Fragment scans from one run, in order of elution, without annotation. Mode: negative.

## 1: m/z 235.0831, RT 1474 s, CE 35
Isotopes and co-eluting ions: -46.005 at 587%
strong (>30%): 194.9639 235.0837 208.0723 178.0613 220.1467 148.0508 72.9919 164.0459 109.0395 68.0130 121.0397 65.9974 98.0235 95.0240 149.0347 194.9520 125.0345 82.0398 137.0346 110.0237 107.0239 192.0769

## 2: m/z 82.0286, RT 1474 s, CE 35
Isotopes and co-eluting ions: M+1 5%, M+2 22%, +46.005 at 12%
strong (>30%): 82.0286
medium (5-30%): 65.9973 64.0180
weak (<5%): 55.0177 66.0085

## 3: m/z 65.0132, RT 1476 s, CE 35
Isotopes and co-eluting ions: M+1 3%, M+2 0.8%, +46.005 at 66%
strong (>30%): 65.0132
weak (<5%): 64.0054

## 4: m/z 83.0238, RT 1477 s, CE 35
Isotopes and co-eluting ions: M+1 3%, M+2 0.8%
strong (>30%): 83.0238
weak (<5%): 65.0133 68.0004 65.9973

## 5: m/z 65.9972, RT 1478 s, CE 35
strong (>30%): 66.0085 65.9973

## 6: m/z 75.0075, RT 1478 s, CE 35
strong (>30%): 75.0075
medium (5-30%): 72.9919
weak (<5%): 57.9923 59.9661 69.0947

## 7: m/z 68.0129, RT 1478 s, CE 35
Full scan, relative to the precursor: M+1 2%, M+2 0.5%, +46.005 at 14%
strong (>30%): 68.0130 50.0024
weak (<5%): 65.9973

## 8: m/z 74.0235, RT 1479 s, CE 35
strong (>30%): 74.0235 57.9922
medium (5-30%): 59.9841
weak (<5%): 59.0126

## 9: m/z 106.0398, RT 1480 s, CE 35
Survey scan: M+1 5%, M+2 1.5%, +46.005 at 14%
strong (>30%): 106.0399
medium (5-30%): 65.0133 64.0181
weak (<5%): 65.9973 79.0290

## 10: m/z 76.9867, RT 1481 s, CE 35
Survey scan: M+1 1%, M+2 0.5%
strong (>30%): 59.9841
medium (5-30%): 76.9868 76.9901

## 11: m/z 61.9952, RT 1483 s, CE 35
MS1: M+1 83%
strong (>30%): 61.9871 61.9952
weak (<5%): 60.9919

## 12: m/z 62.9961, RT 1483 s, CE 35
strong (>30%): 62.9962
weak (<5%): 60.9919

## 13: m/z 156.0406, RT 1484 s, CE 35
strong (>30%): 92.0493
medium (5-30%): 78.9721 79.9799 90.9701

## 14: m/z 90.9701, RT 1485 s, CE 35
strong (>30%): 90.9701 50.0024
medium (5-30%): 64.0181 74.9895 65.0133
weak (<5%): 64.0055

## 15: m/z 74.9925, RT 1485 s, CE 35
strong (>30%): 74.9926
medium (5-30%): 72.9919
weak (<5%): 57.9922 59.9661

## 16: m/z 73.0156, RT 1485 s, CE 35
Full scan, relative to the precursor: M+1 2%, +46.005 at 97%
strong (>30%): 73.0157
medium (5-30%): 57.9922
weak (<5%): 61.6755 69.0385 50.3502 52.5556 61.6393 61.5544 50.4895 61.5525 59.1626 51.2511

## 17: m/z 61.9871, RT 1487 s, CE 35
strong (>30%): 61.9871 61.9952
weak (<5%): 60.9919

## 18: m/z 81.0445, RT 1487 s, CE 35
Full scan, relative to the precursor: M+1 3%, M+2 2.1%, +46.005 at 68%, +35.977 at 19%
strong (>30%): 81.0446
medium (5-30%): 65.0133
weak (<5%): 64.0181

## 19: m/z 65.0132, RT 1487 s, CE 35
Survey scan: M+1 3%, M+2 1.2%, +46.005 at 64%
strong (>30%): 65.0133
weak (<5%): 64.0055

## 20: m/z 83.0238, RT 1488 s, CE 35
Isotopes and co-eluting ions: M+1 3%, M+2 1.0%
strong (>30%): 83.0238
weak (<5%): 65.0133 68.0003 65.9973

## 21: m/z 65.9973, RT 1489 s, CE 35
strong (>30%): 66.0085 65.9973

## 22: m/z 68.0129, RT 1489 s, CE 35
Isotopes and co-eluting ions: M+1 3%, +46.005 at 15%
strong (>30%): 68.0129 50.0024
weak (<5%): 65.9973

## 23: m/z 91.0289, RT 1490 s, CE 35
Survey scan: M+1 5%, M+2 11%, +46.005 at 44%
strong (>30%): 91.0290
medium (5-30%): 50.0024 74.9896
weak (<5%): 64.0180 65.0133

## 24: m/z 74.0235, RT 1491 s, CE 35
strong (>30%): 74.0235 57.9922
medium (5-30%): 59.9841
weak (<5%): 59.0126

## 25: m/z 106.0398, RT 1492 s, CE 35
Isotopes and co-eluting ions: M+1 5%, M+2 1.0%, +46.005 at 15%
strong (>30%): 106.0399
medium (5-30%): 65.0133 64.0181
weak (<5%): 65.9973 79.0290

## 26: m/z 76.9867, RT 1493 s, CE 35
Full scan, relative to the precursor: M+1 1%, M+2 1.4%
strong (>30%): 59.9841
medium (5-30%): 76.9868
weak (<5%): 76.9901

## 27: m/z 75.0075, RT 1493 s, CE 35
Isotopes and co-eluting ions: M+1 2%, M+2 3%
strong (>30%): 75.0075
medium (5-30%): 72.9919
weak (<5%): 57.9922 59.9661 58.9957

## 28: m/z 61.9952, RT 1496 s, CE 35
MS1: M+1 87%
strong (>30%): 61.9872 61.9952
weak (<5%): 60.9919

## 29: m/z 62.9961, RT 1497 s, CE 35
strong (>30%): 62.9962

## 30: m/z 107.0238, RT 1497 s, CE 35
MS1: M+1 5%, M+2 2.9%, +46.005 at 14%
strong (>30%): 65.0133 65.9973
medium (5-30%): 107.0239 64.0055

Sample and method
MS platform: Q Exactive
Preparation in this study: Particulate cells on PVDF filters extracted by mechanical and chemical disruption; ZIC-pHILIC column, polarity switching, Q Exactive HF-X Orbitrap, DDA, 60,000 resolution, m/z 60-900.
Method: HILIC negative mode DDA
Run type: standard
Material: standard mix of compounds in water
This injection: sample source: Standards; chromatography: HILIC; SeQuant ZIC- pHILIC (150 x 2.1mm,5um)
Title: Homarine catabolism: Isotope-tracing metabolomics experiments for cruise RC104
Repository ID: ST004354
